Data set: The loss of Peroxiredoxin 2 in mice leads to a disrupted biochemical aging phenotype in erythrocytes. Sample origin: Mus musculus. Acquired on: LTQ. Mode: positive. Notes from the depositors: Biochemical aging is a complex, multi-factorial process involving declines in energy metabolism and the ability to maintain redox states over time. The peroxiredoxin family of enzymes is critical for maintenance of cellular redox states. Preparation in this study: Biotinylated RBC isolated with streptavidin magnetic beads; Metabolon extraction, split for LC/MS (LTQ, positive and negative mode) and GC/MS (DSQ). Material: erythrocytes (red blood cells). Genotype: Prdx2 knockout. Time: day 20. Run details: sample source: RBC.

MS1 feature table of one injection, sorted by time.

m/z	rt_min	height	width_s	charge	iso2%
720.5	6.13	2.2e4	2	-	-
296.3	6.13	2.2e4	5	-	-
262.2	6.13	2.1e4	2	-	-
862.5	6.13	1.9e4	4	-	-
760.0	6.13	1.6e4	4	-	-
587.1	6.13	1.6e4	3	-	-
885.5	6.13	1.6e4	3	-	-
910.0	6.13	1.4e4	5	-	-
477.8	6.13	1.2e4	3	-	-
730.6	6.13	1.1e4	2	-	-
203.0	6.14	7.0e4	23	-	-
326.7	6.14	6.0e4	6	-	-
398.1	6.14	5.6e4	2	-	-
897.4	6.14	3.6e4	6	-	-
257.2	6.14	2.3e4	2	-	-
216.2	6.14	2.2e4	4	-	-
363.1	6.14	2.0e4	2	-	-
340.4	6.14	1.9e4	7	-	-
281.0	6.14	1.9e4	5	-	-
276.1	6.14	1.9e4	6	-	-
516.6	6.14	1.8e4	5	-	-
542.3	6.14	1.7e4	5	-	-
534.3	6.14	1.5e4	2	-	-
116.1	6.14	9.5e3	6	-	-
503.3	6.14	5.8e4	6	1	-
900.5	6.14	3.2e4	6	1	-
718.6	6.14	3.1e4	4	-	-
318.4	6.14	2.0e4	4	-	-
724.4	6.14	9.6e3	2	-	-
203.9	6.15	7.7e4	2	-	-
218.5	6.15	5.1e4	6	-	-
609.6	6.15	4.4e4	4	-	-
189.1	6.15	3.3e4	16	-	-
334.3	6.15	3.0e4	13	-	-
352.3	6.15	2.3e4	4	-	-
443.4	6.15	2.3e4	7	-	-
775.5	6.15	2.1e4	7	-	-
320.6	6.15	2.1e4	3	-	-
309.2	6.15	2.1e4	4	-	-
414.6	6.15	2.0e4	4	-	-
695.3	6.15	1.7e4	5	-	-
491.3	6.15	1.7e4	3	-	-
782.3	6.15	1.6e4	7	-	-
526.2	6.16	6.5e4	4	-	-
877.6	6.16	3.7e4	3	-	-
637.6	6.16	3.1e4	4	-	-
209.7	6.16	2.8e4	3	-	-
822.4	6.16	2.7e4	4	-	-
317.1	6.16	2.5e4	3	-	-
681.9	6.16	2.4e4	5	1	-
225.1	6.16	1.9e4	11	-	-
344.2	6.16	1.8e4	2	-	-
776.3	6.16	1.7e4	5	-	-
458.2	6.16	1.7e4	5	-	-
379.5	6.16	1.5e4	4	-	-
927.3	6.16	1.4e4	5	-	-
576.8	6.16	1.0e4	4	-	-
825.9	6.16	4.9e4	5	-	-
593.3	6.16	4.7e4	2	-	-
428.1	6.16	3.0e4	11	-	-
283.2	6.16	3.0e4	2	-	-
538.2	6.16	2.1e4	7	-	-
843.4	6.16	2.0e4	3	-	-
616.4	6.16	1.7e4	3	-	-
389.3	6.16	1.7e4	7	-	-
381.5	6.16	1.6e4	4	-	-
705.3	6.16	1.6e4	8	-	-
723.2	6.16	1.3e4	2	-	-
611.2	6.17	7.8e4	6	-	-
807.4	6.17	6.5e4	8	-	-
425.7	6.17	5.0e4	3	-	-
294.1	6.17	3.6e4	4	-	-
571.4	6.17	3.1e4	3	-	-
489.4	6.17	2.9e4	8	-	-
745.5	6.17	2.8e4	3	-	-
404.4	6.17	2.3e4	3	-	-
416.4	6.17	2.3e4	3	-	-
842.3	6.17	2.2e4	3	-	-
693.9	6.17	2.1e4	4	-	-
264.2	6.17	2.1e4	4	-	-
377.3	6.17	2.1e4	12	-	-
869.3	6.17	2.0e4	2	-	-
721.6	6.17	1.9e4	3	-	-
531.6	6.17	1.9e4	2	-	-
539.3	6.17	1.9e4	4	-	-
242.0	6.17	1.8e4	7	-	-
591.5	6.17	1.4e4	11	-	-
400.5	6.17	7.1e4	3	-	-
312.4	6.17	5.8e4	4	-	-
302.1	6.17	5.3e4	6	-	-
573.9	6.17	5.0e4	2	-	-
313.4	6.17	4.7e4	2	-	-
304.9	6.17	4.3e4	10	-	-
403.3	6.17	3.5e4	3	-	-
701.9	6.17	3.3e4	2	-	-
429.1	6.17	3.2e4	6	-	-
404.8	6.17	3.2e4	3	-	-
323.6	6.17	2.9e4	8	-	-
556.2	6.17	2.8e4	4	-	-
405.5	6.17	2.7e4	5	-	-
160.3	6.17	2.7e4	3	-	-
336.0	6.17	2.6e4	3	-	-
555.2	6.17	2.5e4	3	-	-
523.5	6.17	2.5e4	4	-	-
464.3	6.17	2.1e4	13	-	-
851.7	6.17	1.6e4	4	-	-
117.1	6.17	1.4e4	5	-	-
796.1	6.17	1.2e4	3	-	-
414.0	6.18	7.9e4	7	-	-
807.9	6.18	6.9e4	5	-	-
554.4	6.18	3.5e4	4	-	-
362.1	6.18	3.4e4	6	-	-
914.2	6.18	2.7e4	2	-	-
508.4	6.18	2.6e4	4	-	-
467.0	6.18	2.4e4	2	-	-
564.3	6.18	2.3e4	2	-	-
700.9	6.18	2.2e4	5	-	-
250.3	6.18	2.2e4	8	-	-
364.2	6.18	1.9e4	6	-	-
449.6	6.18	1.8e4	3	-	-
628.3	6.18	1.7e4	4	-	-
521.4	6.18	1.5e4	3	-	-
141.2	6.18	9.9e3	8	-	-
179.1	6.19	7.0e4	13	-	-
549.2	6.19	4.4e4	3	-	-
947.8	6.19	2.6e4	3	1	-
388.4	6.19	2.1e4	3	-	-
836.8	6.19	2.0e4	6	-	-
331.7	6.19	1.8e4	4	-	-
792.7	6.19	1.4e4	4	-	-
460.4	6.19	1.4e4	3	-	-
247.1	6.19	1.4e4	9	-	-
684.1	6.19	1.2e4	4	-	-
785.5	6.20	4.4e4	7	-	-
406.6	6.20	4.2e4	9	-	-
220.3	6.20	3.8e4	4	-	-
872.4	6.20	3.5e4	2	-	-
226.1	6.20	3.2e4	17	-	-
270.2	6.20	2.5e4	8	-	-
731.6	6.20	2.3e4	3	-	-
680.8	6.20	1.9e4	2	-	-
768.5	6.20	1.9e4	6	-	-
481.3	6.20	1.9e4	5	-	-
929.5	6.20	1.7e4	2	-	-
794.1	6.20	1.6e4	4	-	-
616.8	6.20	1.5e4	3	-	-
657.3	6.20	1.4e4	4	-	-
803.5	6.20	5.7e4	7	-	-
479.2	6.20	4.9e4	5	-	-
304.0	6.20	4.9e4	12	-	-
888.1	6.20	4.4e4	6	1	-
222.2	6.20	4.3e4	2	-	-
495.7	6.20	4.2e4	4	-	-
450.1	6.20	3.9e4	3	-	-
821.6	6.20	3.1e4	4	-	-
542.2	6.20	3.0e4	6	-	-
529.5	6.20	2.4e4	7	-	-
718.1	6.20	2.3e4	5	-	-
756.3	6.20	2.3e4	5	1	-
762.8	6.20	2.2e4	6	-	-
720.7	6.20	1.8e4	7	-	-
477.3	6.20	1.6e4	6	-	-
493.3	6.20	1.6e4	4	-	-
392.1	6.21	6.5e4	8	-	-
527.3	6.21	6.2e4	4	-	-
212.1	6.21	4.9e4	20	-	-
213.0	6.21	4.3e4	3	-	-
524.6	6.21	3.8e4	5	-	-
339.4	6.21	3.6e4	2	-	-
689.3	6.21	3.5e4	4	-	-
241.2	6.21	3.5e4	3	-	-
509.6	6.21	3.4e4	4	-	-
798.4	6.21	3.3e4	4	-	-
506.2	6.21	2.8e4	4	-	-
847.5	6.21	2.8e4	8	-	-
311.3	6.21	2.7e4	6	-	-
547.6	6.21	2.6e4	3	-	-
864.0	6.21	2.4e4	4	-	-
249.2	6.21	2.4e4	4	-	-
491.1	6.21	2.3e4	3	-	-
272.2	6.21	2.3e4	18	-	-
467.3	6.21	2.2e4	2	-	-
870.1	6.21	2.2e4	3	-	-
539.9	6.21	2.2e4	8	-	-
754.3	6.21	2.1e4	4	-	-
688.1	6.21	2.0e4	3	-	-
449.2	6.21	1.9e4	8	-	-
663.6	6.21	1.7e4	3	-	-
885.4	6.21	1.6e4	4	-	-
876.5	6.22	4.8e4	10	-	-
534.2	6.22	3.8e4	4	-	-
273.2	6.22	3.2e4	8	-	-
504.2	6.22	3.0e4	14	-	-
508.9	6.22	3.0e4	6	-	-
357.2	6.22	2.8e4	5	-	-
233.0	6.22	2.8e4	4	-	-
538.8	6.22	2.5e4	4	-	-
869.2	6.22	2.3e4	5	-	-
586.4	6.22	2.3e4	6	-	-
470.2	6.22	2.2e4	10	-	-
